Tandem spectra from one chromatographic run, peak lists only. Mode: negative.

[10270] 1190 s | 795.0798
{"m_z": [144.0272, 150.8183, 342.3318, 348.6977, 510.1356, 795.0726], "relInt": [348, 328, 363, 329, 467, 999]}

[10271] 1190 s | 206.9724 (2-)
{"m_z": [75.0022, 118.9922, 125.8724, 127.8695, 157.8626, 159.8596, 162.8384, 162.9824, 163.8464, 174.8605, 206.9717, 217.0414], "relInt": [46, 490, 253, 457, 62, 106, 179, 999, 191, 42, 268, 43]}

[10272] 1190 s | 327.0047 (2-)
{"m_z": [60.6313, 62.4355, 72.5960, 80.6101, 107.1046, 143.4404, 217.6192, 278.9863, 286.9921, 301.6592, 307.0017, 327.0058], "relInt": [38, 15, 16, 17, 18, 17, 116, 24, 115, 20, 222, 999]}

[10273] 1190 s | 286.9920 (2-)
{"m_z": [51.6311, 52.1671, 58.0289, 59.0240, 60.6304, 61.9866, 64.0506, 73.0396, 122.9238, 217.6028, 226.9923, 236.9949, 247.0007, 266.9834, 286.9928], "relInt": [18, 19, 23, 35, 30, 21, 18, 29, 23, 141, 34, 46, 33, 118, 999]}

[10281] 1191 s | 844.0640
{"m_z": [218.7699, 627.4762, 641.9606, 690.0024, 774.2288, 844.0657], "relInt": [999, 208, 223, 220, 240, 219]}

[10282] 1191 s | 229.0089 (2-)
{"m_z": [60.5793, 80.9158, 92.9944, 99.9248, 100.9252, 125.8726, 142.9919, 157.8629, 161.0017, 167.1437, 181.0076, 181.8972, 182.8289, 182.9551, 184.8764, 185.0579, 188.9965, 202.8873, 204.8837, 209.0039, 210.9496, 211.1338, 219.0073, 219.0328, 229.0098, 246.9316], "relInt": [18, 286, 13, 15, 19, 65, 13, 10, 11, 9, 10, 87, 12, 32, 12, 15, 23, 33, 27, 23, 9, 13, 27, 18, 999, 16]}

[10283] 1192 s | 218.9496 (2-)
{"m_z": [61.9872, 80.9158, 127.8693, 129.8668, 158.8921, 160.8417, 161.8563, 170.9869, 174.9895, 175.0368, 178.9918, 184.8762, 198.9816, 198.9996, 201.8349, 201.8790, 202.8874], "relInt": [361, 209, 324, 719, 217, 767, 185, 248, 999, 337, 276, 402, 352, 207, 940, 345, 443]}

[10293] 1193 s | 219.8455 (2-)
{"m_z": [129.8666, 160.8416, 184.8761, 201.8350, 201.8798, 202.8872, 219.8454], "relInt": [19, 21, 11, 13, 9, 19, 999]}

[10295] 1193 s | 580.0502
{"m_z": [64.0306, 367.0353, 476.4135, 484.3723, 491.0498, 551.8599, 559.0338, 560.0458, 580.0500], "relInt": [6, 92, 7, 7, 16, 8, 16, 19, 999]}

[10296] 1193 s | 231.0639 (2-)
{"m_z": [60.5789, 99.9249, 100.9323, 115.9197, 116.9276, 125.8727, 127.8696, 129.9358, 132.8674, 140.9598, 143.9506, 147.0605, 156.9549, 159.0422, 159.8599, 167.0675, 175.9422, 181.8981, 182.8960, 182.9876, 184.9500, 186.9338, 187.0736, 187.9417, 190.9922, 202.8872, 204.8831, 210.9810, 210.9998, 219.0069, 219.0312, 231.0639], "relInt": [40, 103, 42, 70, 65, 41, 175, 41, 54, 183, 55, 52, 233, 411, 40, 243, 139, 111, 43, 38, 999, 44, 94, 99, 77, 56, 41, 38, 57, 47, 45, 941]}

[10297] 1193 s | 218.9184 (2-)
{"m_z": [61.9872, 127.8694, 128.8697, 129.8664, 160.8419, 172.8838, 174.9895, 175.0368, 184.8761, 198.9815, 198.9997, 201.8349, 201.8785, 202.8871], "relInt": [284, 362, 249, 680, 653, 196, 999, 253, 300, 257, 219, 714, 264, 265]}

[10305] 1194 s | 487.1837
{"m_z": [60.9365, 73.0397, 85.0396, 149.8641, 173.0578, 259.1067, 301.1190, 487.1833], "relInt": [83, 752, 83, 30, 87, 999, 30, 600]}

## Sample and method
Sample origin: Danio rerio
MS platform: Thermo Q Exactive HF-X Orbitrap
Preparation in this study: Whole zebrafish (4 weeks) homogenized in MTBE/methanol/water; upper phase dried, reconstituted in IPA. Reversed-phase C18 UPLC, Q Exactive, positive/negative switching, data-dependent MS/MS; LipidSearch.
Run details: method: reversed phase C18, positive/negative switching, lipidomics; genotype: tango2 mutant; material: muscle; time: 4 weeks; chromatography: Reversed phase; ACQUITY UPLC BEH C18 (100 x 2.1mm,1.7um)
Data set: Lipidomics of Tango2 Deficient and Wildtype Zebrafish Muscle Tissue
